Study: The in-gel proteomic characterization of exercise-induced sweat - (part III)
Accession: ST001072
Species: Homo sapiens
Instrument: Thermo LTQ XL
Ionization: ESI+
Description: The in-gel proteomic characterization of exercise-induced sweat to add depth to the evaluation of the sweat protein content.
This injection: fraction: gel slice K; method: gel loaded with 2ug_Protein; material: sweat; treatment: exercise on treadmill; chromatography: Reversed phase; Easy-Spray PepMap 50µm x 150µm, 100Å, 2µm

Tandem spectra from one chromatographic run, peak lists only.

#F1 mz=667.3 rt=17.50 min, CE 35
BIG PEAKS (above 50% of base peak): 553.3,649.4 | MID-SIZE PEAKS (10-50%): 648.6,657.6,622.6,632.5,658.6,647.4,636.5 | SMALL PEAKS (below 10%): 645.6,569.4,655.0,496.4,630.9,572.9,629.7,602.7,550.1,650.3,623.6,606.3,612.4

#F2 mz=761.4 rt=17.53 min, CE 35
BIG PEAKS (above 50% of base peak): 744.5,743.6 | MID-SIZE PEAKS (10-50%): 742.5,696.5,670.5,647.4,730.6,474.3,694.5,739.2 | SMALL PEAKS (below 10%): 701.4,748.9,717.5,457.3,727.5,695.6,646.7,726.4,741.7,724.8,709.0,587.3

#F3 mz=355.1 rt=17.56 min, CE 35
BIG PEAKS (above 50% of base peak): 267.0 | MID-SIZE PEAKS (10-50%): 284.9 | SMALL PEAKS (below 10%): 337.2,339.2,336.4

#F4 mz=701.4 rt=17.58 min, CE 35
BIG PEAKS (above 50% of base peak): 683.5 | MID-SIZE PEAKS (10-50%): 641.4,682.9,545.4 | SMALL PEAKS (below 10%): 684.4,572.3,544.7,430.2

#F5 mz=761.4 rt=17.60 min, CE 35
BIG PEAKS (above 50% of base peak): 744.5,743.6 | MID-SIZE PEAKS (10-50%): 742.8,739.3,696.4,670.6,730.8,730.1,647.6,727.4,694.5,742.0,474.3 | SMALL PEAKS (below 10%): 726.5,740.1,646.8,697.4,717.5,725.5,751.8,701.5,695.4

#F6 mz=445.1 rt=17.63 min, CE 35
BIG PEAKS (above 50% of base peak): 427.2,377.6 | MID-SIZE PEAKS (10-50%): 426.4,317.1,435.7,428.3,429.2,383.8,363.4,416.2,330.9,409.5,433.2,436.4,410.2,350.9,415.4,414.5,423.2,341.1,434.7,430.4

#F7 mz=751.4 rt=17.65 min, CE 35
BIG PEAKS (above 50% of base peak): 623.6 | MID-SIZE PEAKS (10-50%): 733.4,687.4,623.0,734.4,729.0 | SMALL PEAKS (below 10%): 720.5,729.7,732.4,721.3,605.4,716.4,707.4,636.9,715.4,691.5,652.6,742.1,725.4,703.1,708.2

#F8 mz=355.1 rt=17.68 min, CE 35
BIG PEAKS (above 50% of base peak): 267.0 | MID-SIZE PEAKS (10-50%): 285.0 | SMALL PEAKS (below 10%): 337.2,339.2,336.5,338.2

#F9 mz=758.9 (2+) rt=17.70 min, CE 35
BIG PEAKS (above 50% of base peak): 694.4,728.9,737.5,741.9 | MID-SIZE PEAKS (10-50%): 716.0,695.6,740.6,720.4,707.3 | SMALL PEAKS (below 10%): 482.4,736.9,722.4,733.6,698.4,680.7,418.3,532.5,723.6,732.9,742.7,658.7,739.7

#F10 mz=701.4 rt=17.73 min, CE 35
BIG PEAKS (above 50% of base peak): 683.5 | MID-SIZE PEAKS (10-50%): 641.6,545.5 | SMALL PEAKS (below 10%): 640.9,572.4,684.5,544.9

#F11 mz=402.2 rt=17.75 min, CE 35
BIG PEAKS (above 50% of base peak): 384.4 | MID-SIZE PEAKS (10-50%): 385.3,175.1,383.7,367.3 | SMALL PEAKS (below 10%): 366.5,387.1,368.3,386.1,365.4,324.4,348.3,325.3,392.9,158.2,210.1,227.2,176.1

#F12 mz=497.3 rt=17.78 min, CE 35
BIG PEAKS (above 50% of base peak): 272.2,479.3,480.4,255.2 | MID-SIZE PEAKS (10-50%): 212.1,254.2,488.0,478.4,368.3,175.1,305.2,226.1,400.3,437.4,394.4,382.3,487.1,402.9,383.2,323.3,463.5,467.5

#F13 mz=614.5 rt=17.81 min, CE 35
BIG PEAKS (above 50% of base peak): 468.5,596.5 | MID-SIZE PEAKS (10-50%): 486.5,355.3,450.4,337.3,373.3,440.6,595.5 | SMALL PEAKS (below 10%): 197.2,604.8,597.5,327.3,338.3,224.2,320.3,451.4,260.2,242.2,433.1,578.4,227.0

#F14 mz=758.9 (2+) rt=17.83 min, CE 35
BIG PEAKS (above 50% of base peak): 694.5,737.5,728.9,741.8 | MID-SIZE PEAKS (10-50%): 695.5,716.0,740.3,720.4,707.5 | SMALL PEAKS (below 10%): 482.3,722.4,733.4,418.3,532.4,698.4,612.1,723.6,699.3,676.5,429.0,644.2,643.0

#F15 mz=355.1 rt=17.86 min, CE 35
BIG PEAKS (above 50% of base peak): 267.0 | MID-SIZE PEAKS (10-50%): 284.9,337.3 | SMALL PEAKS (below 10%): 339.2,269.1

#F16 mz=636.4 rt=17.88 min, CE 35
BIG PEAKS (above 50% of base peak): 508.5 | MID-SIZE PEAKS (10-50%): 395.3,618.5 | SMALL PEAKS (below 10%): 617.4,462.5,479.3,626.7,515.6,619.4,575.4

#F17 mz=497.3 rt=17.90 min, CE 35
BIG PEAKS (above 50% of base peak): 480.4,479.3,255.2,272.3 | MID-SIZE PEAKS (10-50%): 368.2,212.2,487.7,254.2,478.3,403.0,226.2,305.3,394.3,175.2,400.2,271.7,463.4,488.7,437.3,461.2,323.3,383.2

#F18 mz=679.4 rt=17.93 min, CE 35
BIG PEAKS (above 50% of base peak): 662.5 | MID-SIZE PEAKS (10-50%): 661.7,497.5,645.5,226.1,463.3,619.5,523.4 | SMALL PEAKS (below 10%): 487.3,394.3,272.3,522.5,660.6,505.4,480.5,212.2,617.6,496.8,644.4,366.3,479.9,255.2

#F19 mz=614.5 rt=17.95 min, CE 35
BIG PEAKS (above 50% of base peak): 596.5,468.4 | MID-SIZE PEAKS (10-50%): 486.5,355.5,450.4,373.4,337.3,440.5,197.1 | SMALL PEAKS (below 10%): 605.2,595.3,327.3,485.8,597.5,242.2,338.3,224.2,260.3,433.2,604.3,227.2,519.9

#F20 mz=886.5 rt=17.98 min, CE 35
BIG PEAKS (above 50% of base peak): 558.4,868.7 | MID-SIZE PEAKS (10-50%): 867.7,672.5,636.5,653.5,618.4,635.6,771.9,513.4,325.3,851.6,740.5,842.6,869.7,540.4,554.5,655.6,439.3,408.3 | SMALL PEAKS (below 10%): 340.2,833.6

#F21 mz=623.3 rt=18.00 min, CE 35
BIG PEAKS (above 50% of base peak): 495.3 | MID-SIZE PEAKS (10-50%): 605.5,604.5 | SMALL PEAKS (below 10%): 613.6,588.4,598.4,614.5,558.5,392.3

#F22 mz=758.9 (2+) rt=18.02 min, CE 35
BIG PEAKS (above 50% of base peak): 694.4,737.5,728.9 | MID-SIZE PEAKS (10-50%): 741.8,695.5,740.5,716.0,720.4 | SMALL PEAKS (below 10%): 482.2,707.6,418.3,733.6,722.4,739.7,732.7,738.4,680.5,749.3,532.5,676.4,698.4,677.4

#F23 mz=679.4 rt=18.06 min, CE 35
BIG PEAKS (above 50% of base peak): 662.5 | MID-SIZE PEAKS (10-50%): 497.4,661.8,645.5,226.2,619.4,463.4,523.4 | SMALL PEAKS (below 10%): 272.2,394.3,487.5,660.7,505.4,522.4,480.5,212.2,617.5,644.7,255.1,366.3,548.4,462.7

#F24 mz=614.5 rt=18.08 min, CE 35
BIG PEAKS (above 50% of base peak): 468.5,596.6 | MID-SIZE PEAKS (10-50%): 486.5,355.3,450.4,373.3,440.4,595.8,337.3,605.6 | SMALL PEAKS (below 10%): 197.1,604.7,327.3,593.1,599.0,597.5,451.5,224.2,539.3,433.4,320.4,260.2

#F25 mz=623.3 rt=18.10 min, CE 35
BIG PEAKS (above 50% of base peak): 495.3 | MID-SIZE PEAKS (10-50%): 613.6 | SMALL PEAKS (below 10%): 605.5,604.6,614.5,588.5,558.5,460.2,600.7

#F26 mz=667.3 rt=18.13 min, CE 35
BIG PEAKS (above 50% of base peak): 553.3,648.6,649.5 | MID-SIZE PEAKS (10-50%): 632.6,647.6,657.5,650.5,496.4,645.1,658.4,338.3,631.5,569.4 | SMALL PEAKS (below 10%): 654.9,623.6,550.2,635.2,573.0,568.1,639.6,622.5,644.2

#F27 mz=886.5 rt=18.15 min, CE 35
BIG PEAKS (above 50% of base peak): 558.4,868.6 | MID-SIZE PEAKS (10-50%): 672.5,867.6,653.5,636.5,635.5,842.8,325.3,866.0,869.6,513.5,618.4,829.0,771.9,540.4,850.6,860.8,340.3,855.1,522.3,851.6

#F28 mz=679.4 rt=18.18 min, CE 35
BIG PEAKS (above 50% of base peak): 662.5 | MID-SIZE PEAKS (10-50%): 497.4,661.6,645.6,226.2,619.5,463.3,523.4 | SMALL PEAKS (below 10%): 487.4,272.2,394.4,480.4,522.4,505.4,660.6,212.2,617.5,644.7,255.1,366.3,548.5,582.4

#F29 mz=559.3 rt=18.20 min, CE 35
BIG PEAKS (above 50% of base peak): 499.4 | MID-SIZE PEAKS (10-50%): 440.3,541.4,540.6 | SMALL PEAKS (below 10%): 479.4,517.4,550.1,542.3,325.3,539.2,226.0,219.1,524.4,333.3,521.5,523.5,303.3,428.4,464.9,549.1

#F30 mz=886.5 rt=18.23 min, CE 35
BIG PEAKS (above 50% of base peak): 558.4,868.7,867.8,672.5 | MID-SIZE PEAKS (10-50%): 636.4,513.4,653.5,869.5,325.2,635.5,618.4,842.6,772.2,850.3,864.2,540.5,851.6,723.6,866.4,740.6,523.5,860.0

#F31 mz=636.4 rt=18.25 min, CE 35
BIG PEAKS (above 50% of base peak): 508.4 | MID-SIZE PEAKS (10-50%): 395.3,618.4 | SMALL PEAKS (below 10%): 617.5,627.3,619.3,462.4,479.3,626.6,575.3,490.4,515.5,576.4

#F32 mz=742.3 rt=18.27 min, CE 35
BIG PEAKS (above 50% of base peak): 724.4,466.3 | MID-SIZE PEAKS (10-50%): 706.4,723.7,520.3,681.5,560.1,698.2,413.4,732.8,277.3,628.2,447.2,502.3 | SMALL PEAKS (below 10%): 682.3,408.3,720.6,663.4,578.4,278.2,733.7,429.3

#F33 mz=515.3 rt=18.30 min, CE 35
BIG PEAKS (above 50% of base peak): 498.5,257.2,481.4,175.1,480.4 | MID-SIZE PEAKS (10-50%): 242.3,497.6,341.2,274.2,225.1,367.2,368.2,385.3,271.2 | SMALL PEAKS (below 10%): 158.2,214.1,382.4,463.4,241.7,325.2,324.2,402.4

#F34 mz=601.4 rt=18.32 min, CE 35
BIG PEAKS (above 50% of base peak): 431.3,583.4 | MID-SIZE PEAKS (10-50%): 370.3,299.1,398.3,566.5,437.4,353.3,591.6,204.2,374.2,427.4,317.2,356.1,565.6,455.3,410.2,541.4,271.1,285.1 | SMALL PEAKS (below 10%): 413.3,339.3

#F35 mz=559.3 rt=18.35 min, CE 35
BIG PEAKS (above 50% of base peak): 499.3 | MID-SIZE PEAKS (10-50%): 541.5,440.3,540.6 | SMALL PEAKS (below 10%): 479.3,517.4,524.4,539.4,542.4,550.0,428.4,445.0,523.4,226.1,219.1,325.2,333.2,521.4,549.2,303.2,412.2,465.1

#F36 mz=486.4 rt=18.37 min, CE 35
BIG PEAKS (above 50% of base peak): 260.2,227.1 | MID-SIZE PEAKS (10-50%): 468.2,242.1,477.0,199.2,373.3,469.1,340.3,147.2 | SMALL PEAKS (below 10%): 295.1,467.3,478.0,372.0,197.2,464.0,442.0,471.9,476.1,451.0,471.0,466.1

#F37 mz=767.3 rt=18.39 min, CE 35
BIG PEAKS (above 50% of base peak): 749.6,653.3,748.6,722.3 | MID-SIZE PEAKS (10-50%): 750.5,638.4,706.4,732.3,723.4,704.4,740.8,705.7,731.4,707.4,637.6,737.2,639.5 | SMALL PEAKS (below 10%): 757.8,730.2,744.7,652.3,747.5

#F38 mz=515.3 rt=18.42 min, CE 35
BIG PEAKS (above 50% of base peak): 498.5,257.2,481.4,175.1 | MID-SIZE PEAKS (10-50%): 480.4,242.1,497.5,341.2,274.3,367.3,368.3,271.2,385.4,225.3 | SMALL PEAKS (below 10%): 158.2,214.3,382.3,463.4,324.3,473.4,402.4,420.5

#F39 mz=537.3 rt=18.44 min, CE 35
BIG PEAKS (above 50% of base peak): 519.4 | MID-SIZE PEAKS (10-50%): 477.4,381.3 | SMALL PEAKS (below 10%): 476.7,520.4,282.2

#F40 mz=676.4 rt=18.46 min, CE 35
BIG PEAKS (above 50% of base peak): 658.5,502.4,389.3,258.1 | MID-SIZE PEAKS (10-50%): 276.2,512.3,270.3,530.3,401.2,288.2,399.2,494.3,240.1,561.4,484.3,383.2,373.3,657.4,485.4,243.3,417.3,646.4

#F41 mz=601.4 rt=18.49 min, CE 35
BIG PEAKS (above 50% of base peak): 431.4,583.4 | MID-SIZE PEAKS (10-50%): 370.3,566.4,398.3,299.1,427.4,437.4,204.2,592.2,353.2,374.4,582.7,455.3,410.3,356.3,317.3,591.1,565.4,282.1,271.2,541.3

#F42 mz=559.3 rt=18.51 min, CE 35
BIG PEAKS (above 50% of base peak): 499.3 | MID-SIZE PEAKS (10-50%): 541.5,440.3,540.6,479.4 | SMALL PEAKS (below 10%): 517.3,539.4,550.5,549.7,524.4,542.5,521.4,445.2,325.3,219.1,428.3,333.3,465.0,226.1

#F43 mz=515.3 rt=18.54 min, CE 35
BIG PEAKS (above 50% of base peak): 498.4,257.1,481.4 | MID-SIZE PEAKS (10-50%): 480.3,175.2,242.0,497.3,341.2,274.2,368.3,225.1,367.3,385.3 | SMALL PEAKS (below 10%): 271.2,158.1,463.4,214.1,382.3,402.4,473.4,324.3,208.2

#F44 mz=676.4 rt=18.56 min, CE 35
BIG PEAKS (above 50% of base peak): 658.5,389.3,502.4,270.0,258.2,512.3 | MID-SIZE PEAKS (10-50%): 530.4,276.2,288.1,494.3,401.4,657.7,399.1,240.2,485.2,383.1,628.6,373.3,371.3,243.2,372.3,417.1

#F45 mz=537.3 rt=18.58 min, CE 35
BIG PEAKS (above 50% of base peak): 519.4 | MID-SIZE PEAKS (10-50%): 477.3,381.3 | SMALL PEAKS (below 10%): 520.4,478.3

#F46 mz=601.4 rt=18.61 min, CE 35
BIG PEAKS (above 50% of base peak): 431.3,583.5 | MID-SIZE PEAKS (10-50%): 370.3,566.4,299.2,398.2,427.3,437.3,353.2,374.4,582.6,204.1,455.3,410.4,356.1,592.2,317.3,565.3,591.3,541.4,271.2 | SMALL PEAKS (below 10%): 339.3

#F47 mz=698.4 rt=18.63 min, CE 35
BIG PEAKS (above 50% of base peak): 570.4 | SMALL PEAKS (below 10%): 552.5,680.5,679.6,668.5,423.3,441.4,395.3,540.4

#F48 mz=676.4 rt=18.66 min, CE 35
BIG PEAKS (above 50% of base peak): 658.5,502.3,389.3,258.2,270.1 | MID-SIZE PEAKS (10-50%): 512.3,276.3,530.5,288.1,401.4,494.3,399.3,657.5,240.2,628.5,373.2,561.3,383.2,467.2,640.5,484.3,646.3

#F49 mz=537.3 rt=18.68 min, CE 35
BIG PEAKS (above 50% of base peak): 519.3 | MID-SIZE PEAKS (10-50%): 477.3,381.3 | SMALL PEAKS (below 10%): 520.5

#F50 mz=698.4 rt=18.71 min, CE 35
BIG PEAKS (above 50% of base peak): 570.4 | MID-SIZE PEAKS (10-50%): 552.5 | SMALL PEAKS (below 10%): 680.6,679.7,668.5,423.2,540.3,441.3,688.8,395.3

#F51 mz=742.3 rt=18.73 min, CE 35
BIG PEAKS (above 50% of base peak): 724.5 | MID-SIZE PEAKS (10-50%): 466.3,723.4,712.5,706.5,520.3,707.5,413.3,720.2 | SMALL PEAKS (below 10%): 705.4,732.9,681.4,694.5,578.3,722.7,277.0,711.7,379.3,715.9,408.2,429.2,447.2

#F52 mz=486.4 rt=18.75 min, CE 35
BIG PEAKS (above 50% of base peak): 260.2,227.1 | MID-SIZE PEAKS (10-50%): 468.1,242.3,477.5,476.6,199.1,469.4,295.2,468.7,373.4 | SMALL PEAKS (below 10%): 147.1,197.3,340.2,392.0,464.6,437.1,463.6,456.5,371.3,393.1,451.3

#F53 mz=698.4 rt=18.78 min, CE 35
BIG PEAKS (above 50% of base peak): 570.4 | MID-SIZE PEAKS (10-50%): 680.5 | SMALL PEAKS (below 10%): 552.4,679.5,668.4,395.3,441.4,688.8,423.4

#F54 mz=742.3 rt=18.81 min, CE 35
BIG PEAKS (above 50% of base peak): 724.5,723.6,466.3 | MID-SIZE PEAKS (10-50%): 706.4,712.7,711.9,520.2,722.8,725.4,705.5,733.2,596.4,710.8,595.3,448.3 | SMALL PEAKS (below 10%): 681.4,578.2,413.3,694.5,693.2,431.4,707.4

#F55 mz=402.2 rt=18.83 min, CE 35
BIG PEAKS (above 50% of base peak): 384.2 | MID-SIZE PEAKS (10-50%): 385.3,175.0,367.3 | SMALL PEAKS (below 10%): 387.0,366.3,386.1,368.4,348.3,393.0,158.1,324.2,365.3,325.3,210.0

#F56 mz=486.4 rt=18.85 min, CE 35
BIG PEAKS (above 50% of base peak): 260.2 | MID-SIZE PEAKS (10-50%): 227.2,477.6,242.3,468.3,467.7,469.2,199.2,295.2,476.8,373.3 | SMALL PEAKS (below 10%): 147.1,393.0,340.2,471.3,450.1,372.1,456.4,226.4,471.9,392.1,197.1

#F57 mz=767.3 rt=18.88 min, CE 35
BIG PEAKS (above 50% of base peak): 749.4,748.5,653.4,722.3 | MID-SIZE PEAKS (10-50%): 750.7,723.3,704.5,757.7,732.5,706.4,730.3,638.5,652.7,637.9,746.5,747.7,707.5,750.1,745.7,736.6,724.5,758.9

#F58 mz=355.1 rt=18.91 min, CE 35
BIG PEAKS (above 50% of base peak): 267.0 | MID-SIZE PEAKS (10-50%): 285.0 | SMALL PEAKS (below 10%): 337.2,339.1,269.0,336.4

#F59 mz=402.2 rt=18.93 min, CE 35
BIG PEAKS (above 50% of base peak): 384.4 | MID-SIZE PEAKS (10-50%): 385.4,383.7,367.3,175.2 | SMALL PEAKS (below 10%): 387.1,386.2,366.4,393.5,348.2,368.3,324.2,392.4,365.3,325.2,210.1,158.1,373.3,288.1

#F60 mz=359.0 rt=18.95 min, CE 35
BIG PEAKS (above 50% of base peak): 341.1 | MID-SIZE PEAKS (10-50%): 175.1,340.4,324.3,270.1,350.2,342.2,329.2,269.1,327.0 | SMALL PEAKS (below 10%): 271.2,349.4,323.4,359.0,268.0,330.0,350.9,158.1,288.1,322.6,343.0,314.9
